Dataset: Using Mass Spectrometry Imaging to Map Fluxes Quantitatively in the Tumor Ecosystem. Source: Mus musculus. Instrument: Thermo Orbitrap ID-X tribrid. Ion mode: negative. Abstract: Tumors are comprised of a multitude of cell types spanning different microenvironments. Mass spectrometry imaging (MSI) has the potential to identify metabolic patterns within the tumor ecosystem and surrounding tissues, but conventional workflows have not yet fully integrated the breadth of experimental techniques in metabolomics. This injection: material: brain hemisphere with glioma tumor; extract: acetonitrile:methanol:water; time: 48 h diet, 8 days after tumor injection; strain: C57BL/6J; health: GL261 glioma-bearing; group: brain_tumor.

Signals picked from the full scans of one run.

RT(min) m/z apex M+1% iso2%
9.15 196.935 4.3e3 - -
9.15 454.021 4.0e3 - -
9.15 476.002 2.4e3 - -
9.15 342.322 1.8e3 - -
9.19 99.926 6.9e3 - -
9.19 166.054 6.5e3 - -
9.19 117.929 5.3e3 - -
9.19 195.906 4.0e3 - -
9.19 274.877 2.5e3 - -
9.19 114.934 2.3e3 - -
9.19 93.009 2.3e3 - -
9.19 344.319 2.0e3 - -
9.22 168.991 4.9e3 - -
9.22 87.003 2.9e3 - -
9.22 97.041 1.9e3 - -
9.22 110.025 1.5e3 - -
9.25 88.040 8.3e3 - -
9.25 90.971 4.7e3 - -
9.25 123.902 3.7e3 - -
9.25 326.846 3.6e3 38 -
9.25 147.030 3.5e3 - -
9.25 388.867 1.8e3 - -
9.25 610.798 1.7e3 - -
9.28 93.001 3.0e4 - -
9.28 98.025 5.1e3 - -
9.28 99.020 3.6e3 - -
9.28 80.965 3.1e3 - -
9.28 309.046 2.7e3 - -
9.28 111.020 1.8e3 - -
9.28 87.045 1.7e3 - -
9.31 158.950 6.4e3 - -
9.31 148.040 2.9e3 - -
9.31 162.982 2.2e3 - -
9.31 135.045 2.1e3 - -
9.31 77.970 2.1e3 - -
9.31 702.849 2.0e3 - -
9.31 538.858 1.6e3 - -
9.31 265.057 1.6e3 - -
9.31 394.873 1.6e3 - -
9.34 128.035 1.5e4 - -
9.34 175.960 1.0e4 - -
9.34 83.025 5.6e3 - -
9.34 90.971 5.4e3 - -
9.34 231.015 5.4e3 - -
9.34 272.934 4.3e3 - -
9.34 130.087 4.2e3 - -
9.34 123.902 2.7e3 - -
9.34 159.030 2.5e3 - -
9.38 88.988 4.5e3 - -
9.38 87.003 2.8e3 - -
9.38 560.838 1.8e3 - -
9.38 93.035 1.6e3 - -
9.41 350.914 1.7e4 - -
9.41 76.969 9.1e3 - -
9.41 200.953 3.2e3 - -
9.41 105.936 2.7e3 - -
9.41 97.041 1.9e3 - -
9.41 255.229 1.6e3 - -
9.44 157.123 6.0e3 - -
9.44 179.056 2.6e3 - -
9.44 77.970 2.4e3 - -
9.44 162.982 2.2e3 - -
9.44 746.810 1.9e3 - -
9.44 91.030 1.8e3 - -
9.44 116.959 1.7e3 - -
9.44 129.019 1.6e3 - -
9.47 550.831 6.5e3 13 -
9.47 100.986 5.9e3 - -
9.47 85.030 3.8e3 - -
9.47 80.965 3.4e3 - -
9.47 666.858 2.5e3 - -
9.47 172.958 2.4e3 - -
9.51 174.988 2.3e4 - -
9.51 175.960 9.3e3 - -
9.51 96.970 8.4e3 - -
9.51 93.019 5.2e3 - -
9.51 144.975 4.1e3 - -
9.51 189.004 2.9e3 - -
9.51 461.867 2.1e3 - -
9.51 452.844 2.0e3 - -
9.51 594.793 1.9e3 - -
9.51 113.036 1.7e3 - -
9.54 95.980 9.3e3 - -
9.54 96.960 6.9e3 - -
9.54 166.054 6.7e3 - -
9.54 96.977 6.2e3 - -
9.54 99.926 5.4e3 - -
9.54 173.009 4.1e3 - -
9.54 608.884 3.8e3 - -
9.54 724.827 3.3e3 - -
9.54 74.025 3.2e3 - -
9.54 174.986 2.5e3 - -
9.54 472.858 1.9e3 - -
9.57 572.812 6.7e3 - -
9.57 87.009 6.5e3 - -
9.57 235.923 4.2e3 - -
9.57 192.023 3.2e3 - -
9.57 281.249 3.2e3 - -
9.57 210.992 2.5e3 - -
9.57 256.872 2.3e3 - -
9.57 82.030 2.1e3 - -
9.57 274.877 2.0e3 - -
9.57 143.108 1.7e3 - -
9.57 204.999 1.7e3 - -
9.57 100.040 1.6e3 - -
9.60 93.001 3.2e4 - -
9.60 570.849 5.6e3 - -
9.60 91.040 4.0e3 - -
9.60 75.009 3.4e3 - -
9.60 209.009 2.3e3 - -
9.64 74.025 2.8e3 - -
9.64 334.849 1.7e3 - -
9.67 138.935 6.3e3 - -
9.67 102.056 4.4e3 - -
9.67 118.918 3.0e3 - -
9.67 142.051 2.4e3 - -
9.70 175.960 8.1e3 - -
9.70 83.025 6.3e3 - -
9.70 75.962 4.8e3 - -
9.70 92.025 4.2e3 - -
9.70 121.029 3.8e3 - -
9.70 148.040 3.2e3 - -
9.70 124.040 2.4e3 - -
9.70 74.991 2.2e3 - -
9.70 129.056 2.0e3 - -
9.70 96.985 1.7e3 - -
9.73 154.947 3.5e3 - -
9.73 121.041 3.5e3 - -
9.73 117.019 2.5e3 - -
9.77 112.937 2.4e4 - -
9.77 286.057 8.1e3 - -
9.77 158.950 6.5e3 - -
9.77 304.068 6.3e3 - -
9.77 96.960 6.0e3 - -
9.77 480.032 5.9e3 - -
9.77 99.020 3.7e3 - -
9.77 233.030 3.5e3 - -
9.77 116.072 2.4e3 - -
9.77 79.957 1.8e3 - -
9.77 205.035 1.7e3 - -
9.80 93.019 5.8e3 - -
9.80 159.527 3.2e3 - -
9.80 179.056 2.5e3 - -
9.80 129.019 2.1e3 - -
9.80 115.040 2.0e3 - -
9.83 548.869 1.2e4 - -
9.83 134.047 5.6e3 - -
9.83 102.056 3.6e3 - -
9.83 549.851 3.3e3 34 -
9.83 149.047 1.9e3 - -
9.83 91.030 1.7e3 - -
9.83 78.967 1.5e3 - -
9.86 240.051 7.7e3 10 -
9.86 110.025 5.4e3 - -
9.86 105.936 3.3e3 - -
9.86 189.040 1.9e3 - -
9.90 133.014 1.3e4 - -
9.90 173.494 5.2e3 - -
9.96 99.926 1.4e4 - -
9.96 195.906 5.4e3 - -
9.96 157.123 4.9e3 - -
9.96 154.947 4.4e3 - -
9.96 272.883 4.4e3 - -
9.96 194.903 3.4e3 - -
9.96 245.879 3.4e3 - -
9.96 80.965 3.2e3 - -
9.96 114.934 2.4e3 - -
9.96 162.982 1.8e3 - -
9.96 450.876 1.7e3 - -
9.99 95.980 8.5e3 - -
9.99 96.970 6.4e3 - -
9.99 96.960 5.6e3 - -
9.99 91.040 3.5e3 - -
9.99 760.898 2.8e3 - -
9.99 327.840 2.7e3 - -
9.99 594.794 2.2e3 - -
9.99 101.061 1.9e3 - -
9.99 748.777 1.8e3 - -
9.99 770.759 1.7e3 - -
10.03 196.976 6.9e3 - -
10.03 87.009 6.4e3 - -
10.03 93.019 5.3e3 - -
10.03 372.890 3.8e3 - -
10.03 123.902 3.6e3 - -
10.03 148.040 3.6e3 - -
10.03 105.936 3.4e3 - -
10.03 117.019 2.3e3 - -
10.03 179.056 2.3e3 - -
10.03 93.009 2.1e3 - -
10.03 77.970 2.0e3 - -
10.03 143.108 1.8e3 - -
10.06 93.001 3.3e4 - -
10.06 572.812 7.0e3 - -
10.06 74.025 3.3e3 - -
10.06 592.830 1.8e3 - -
10.06 129.019 1.7e3 - -
10.06 393.877 1.6e3 - -
10.09 92.025 3.6e3 - -
10.09 142.051 2.2e3 - -
10.12 100.986 7.1e3 - -
10.12 90.971 4.2e3 - -
10.12 144.975 3.7e3 - -
10.12 99.020 3.1e3 - -
10.12 129.056 2.0e3 - -
10.12 94.001 1.7e3 - -
10.16 176.961 9.3e3 - -
10.16 175.960 7.7e3 - -
10.16 138.935 6.3e3 - -
10.16 118.918 2.9e3 - -
10.16 702.848 2.3e3 - -
10.19 89.024 2.1e4 - -
10.19 118.998 5.1e3 - -
10.19 85.030 4.0e3 - -
10.19 149.009 3.2e3 - -
10.19 117.019 2.3e3 - -
10.19 111.009 2.2e3 - -
10.19 482.844 1.8e3 - -
10.22 350.914 1.6e4 - -
10.22 234.920 9.2e3 - -
10.22 724.831 3.8e3 - -
10.22 726.796 3.2e3 - -
10.22 190.983 2.3e3 - -
10.22 116.035 2.3e3 - -
10.22 149.047 1.8e3 - -
10.22 666.859 1.8e3 - -
10.22 87.045 1.7e3 - -
10.22 255.229 1.6e3 - -
10.25 86.975 1.7e4 - -
10.25 92.022 8.3e3 7 -
10.25 111.020 2.2e3 - -
10.25 114.020 2.0e3 - -
10.29 83.025 6.2e3 - -
10.29 272.883 4.4e3 - -
10.29 172.958 3.9e3 - -
10.32 88.988 4.3e3 - -
10.32 116.959 2.0e3 - -
10.35 93.001 3.3e4 - -
10.35 75.962 4.1e3 - -
10.35 116.072 2.6e3 - -
10.35 179.056 2.5e3 - -
10.35 97.041 2.1e3 - -
10.35 77.970 1.9e3 - -
10.35 130.051 1.7e3 - -
10.38 94.980 2.5e4 - -
10.38 138.935 5.0e3 - -
10.38 117.019 3.0e3 - -
10.42 78.957 4.8e3 - -
10.42 178.051 3.8e3 - -
10.42 105.936 3.6e3 - -
10.42 92.025 3.4e3 - -
10.42 74.025 2.7e3 - -
10.42 93.009 2.6e3 - -
10.42 170.997 1.8e3 - -
10.42 116.959 1.7e3 - -
10.42 91.030 1.6e3 - -
10.45 133.014 6.7e3 - -
10.45 96.977 6.3e3 - -
10.45 100.986 6.2e3 - -
10.45 96.960 5.6e3 - -
10.45 549.849 5.4e3 - -
10.45 102.056 4.1e3 - -
10.45 726.794 3.4e3 - -
10.48 548.867 2.1e4 - -
10.48 252.934 1.9e4 - -
10.48 330.911 1.2e4 - -
10.48 87.009 5.7e3 - -
10.48 96.970 5.7e3 - -
10.48 87.003 2.9e3 - -
10.48 390.878 2.4e3 - -
10.48 124.040 2.2e3 - -
10.48 227.202 1.8e3 - -
10.52 392.877 2.4e4 - -
10.52 101.024 1.7e4 - -
10.52 312.901 1.3e4 - -
10.52 294.890 7.3e3 - -
10.52 75.962 5.4e3 - -
10.52 93.019 5.1e3 - -
10.52 238.892 4.4e3 - -
10.52 434.833 2.9e3 - -
10.52 482.845 2.0e3 - -
10.52 253.934 1.6e3 - -
10.55 560.838 2.9e3 - -
10.55 179.056 2.8e3 - -
10.55 77.970 2.1e3 - -
10.55 571.829 2.0e3 - -
10.55 82.030 1.9e3 - -
10.58 99.926 1.0e4 - -
10.58 83.025 5.9e3 - -
10.58 154.947 4.4e3 - -
10.58 90.971 4.2e3 - -
10.58 105.936 4.1e3 - -
10.58 142.051 2.1e3 - -
10.58 116.072 2.1e3 - -
10.58 74.991 1.9e3 - -
10.61 94.990 7.0e3 - -
10.61 172.958 5.0e3 - -
10.61 272.883 4.6e3 - -
10.61 80.965 3.6e3 - -
10.61 194.903 3.0e3 - -
10.61 236.920 2.9e3 - -
10.61 245.879 2.4e3 - -
10.61 129.056 2.2e3 - -
10.61 186.988 1.9e3 - -
10.61 748.777 1.9e3 - -
10.61 115.076 1.8e3 - -
10.61 372.867 1.6e3 - -
10.61 118.927 1.5e3 - -
10.65 166.054 7.2e3 - -
10.65 98.025 5.8e3 - -
10.65 134.047 5.7e3 - -
10.65 130.087 4.6e3 - -
10.65 102.056 4.0e3 - -
10.65 74.025 3.2e3 - -
10.65 608.885 2.9e3 - -
10.65 115.004 2.1e3 - -
10.65 97.041 1.9e3 - -
10.65 102.020 1.8e3 - -
10.65 87.045 1.7e3 - -
10.68 105.936 5.3e3 - -
10.68 129.019 1.9e3 - -
10.68 358.906 1.6e3 - -
10.71 128.035 1.6e4 - -
10.71 123.902 5.7e3 - -
10.71 85.030 4.3e3 - -
10.71 144.975 4.2e3 - -
10.71 90.028 3.9e3 - -
10.71 162.982 2.7e3 - -
10.71 632.779 1.9e3 - -
10.71 93.009 1.9e3 - -
10.71 252.999 1.7e3 - -
10.75 242.978 5.3e3 - -
10.75 121.029 4.2e3 - -
10.75 125.900 2.2e3 - -
10.75 192.023 1.9e3 - -
10.75 101.061 1.8e3 - -
10.75 100.040 1.7e3 - -
10.78 99.926 6.3e3 - -
10.78 157.123 6.0e3 11 -
10.78 272.883 3.1e3 - -
10.78 179.056 2.7e3 - -
10.78 111.009 2.5e3 - -
10.78 116.959 2.1e3 - -
10.81 572.812 7.6e3 - -
10.81 99.020 3.5e3 - -
10.81 117.019 2.4e3 - -
10.81 115.040 2.2e3 - -
10.81 746.816 2.0e3 - -
10.81 149.046 1.6e3 - -
10.81 408.889 1.6e3 - -
10.84 87.009 6.6e3 - -
10.84 130.051 2.0e3 - -
10.88 234.920 8.8e3 - -
10.88 107.934 2.1e3 - -
10.88 93.009 2.0e3 - -
10.91 174.953 2.1e4 - -
10.91 594.794 2.9e3 - -
10.91 234.918 2.4e3 - -
10.91 118.918 2.2e3 - -
10.91 255.229 1.7e3 - -
10.94 100.986 6.7e3 - -
10.94 157.123 6.0e3 - -
10.94 96.970 4.4e3 - -
10.94 75.962 4.1e3 - -
10.94 121.029 3.3e3 - -
10.94 121.041 3.3e3 - -
10.94 179.056 2.5e3 - -
10.94 160.949 1.8e3 - -
10.97 145.098 7.0e3 - -
10.97 138.935 6.0e3 - -
10.97 90.971 5.8e3 - -
10.97 172.958 4.4e3 - -
10.97 99.020 4.0e3 - -
10.97 130.087 3.5e3 - -
10.97 142.051 2.7e3 - -
10.97 129.056 2.0e3 - -
10.97 82.030 1.9e3 - -
10.97 102.020 1.7e3 - -
11.01 95.980 9.4e3 - -
11.01 83.025 6.2e3 - -
11.01 92.025 4.3e3 - -
11.01 171.103 1.8e3 - -
11.01 94.001 1.6e3 - -
11.01 100.040 1.6e3 - -
11.04 91.040 4.1e3 - -
11.04 174.951 3.4e3 - -
11.04 343.044 2.4e3 - -
11.04 672.991 1.9e3 - -
11.07 94.990 7.7e3 - -
11.07 123.902 5.8e3 - -
11.07 80.965 3.5e3 - -
11.07 74.025 2.8e3 - -
11.07 125.900 2.8e3 - -
11.07 97.041 2.7e3 - -
11.07 179.056 2.6e3 - -
11.10 135.045 2.5e3 - -
11.10 124.040 2.2e3 - -
11.14 121.041 3.3e3 - -
11.14 116.035 2.4e3 - -
11.17 133.014 8.7e3 - -
11.17 94.990 7.1e3 - -
